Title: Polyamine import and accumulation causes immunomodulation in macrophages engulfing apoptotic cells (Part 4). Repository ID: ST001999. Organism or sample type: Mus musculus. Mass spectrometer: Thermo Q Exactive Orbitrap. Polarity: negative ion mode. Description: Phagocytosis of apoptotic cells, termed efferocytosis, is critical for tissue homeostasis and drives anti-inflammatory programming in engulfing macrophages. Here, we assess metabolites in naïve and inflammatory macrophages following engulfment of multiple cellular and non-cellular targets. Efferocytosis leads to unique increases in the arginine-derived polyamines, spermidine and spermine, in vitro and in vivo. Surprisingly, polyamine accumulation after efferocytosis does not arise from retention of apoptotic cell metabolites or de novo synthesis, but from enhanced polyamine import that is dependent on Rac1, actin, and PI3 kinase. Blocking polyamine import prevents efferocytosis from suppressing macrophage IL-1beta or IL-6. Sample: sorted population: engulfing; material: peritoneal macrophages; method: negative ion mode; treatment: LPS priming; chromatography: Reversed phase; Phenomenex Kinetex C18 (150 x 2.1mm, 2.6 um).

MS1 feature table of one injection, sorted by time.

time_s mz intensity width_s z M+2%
137 99.006 1.4e4 22 - -
137 100.022 1.3e4 28 - -
137 82.003 1.1e4 18 - -
137 150.017 9.6e3 14 - -
137 392.309 9.3e3 7 - -
137 789.547 9.0e3 5 - -
137 162.049 8.9e3 14 - -
137 148.033 7.9e3 17 - -
137 533.351 7.7e3 6 - -
137 183.015 7.6e3 13 - -
137 148.038 7.0e3 5 - -
137 160.033 7.0e3 2 - -
137 119.007 6.9e3 3 - -
138 109.998 9.7e4 18 - -
138 100.014 5.5e4 19 - -
138 82.016 4.7e4 19 - -
138 144.043 2.3e4 19 - -
138 142.025 2.1e4 19 - -
138 445.238 1.8e4 18 - -
138 137.022 1.7e4 12 - -
138 509.361 1.7e4 28 - -
138 125.993 1.5e4 25 - -
138 167.991 1.2e4 14 - -
138 525.200 1.1e4 15 - -
138 158.010 1.1e4 23 - -
138 76.002 1.0e4 22 - -
138 148.025 9.7e3 15 - -
138 160.038 9.5e3 15 - -
138 168.030 8.2e3 11 - -
138 151.996 8.0e3 11 - -
138 181.036 6.9e3 12 - -
138 137.009 1.5e4 31 - -
138 168.999 1.4e4 18 - -
138 99.007 8.0e3 6 - -
138 70.011 6.9e3 6 - -
138 403.324 6.4e3 6 - -
139 167.020 1.7e4 24 - -
139 362.285 1.5e4 21 - -
139 519.390 3.4e4 50 - -
139 341.173 2.1e4 21 - -
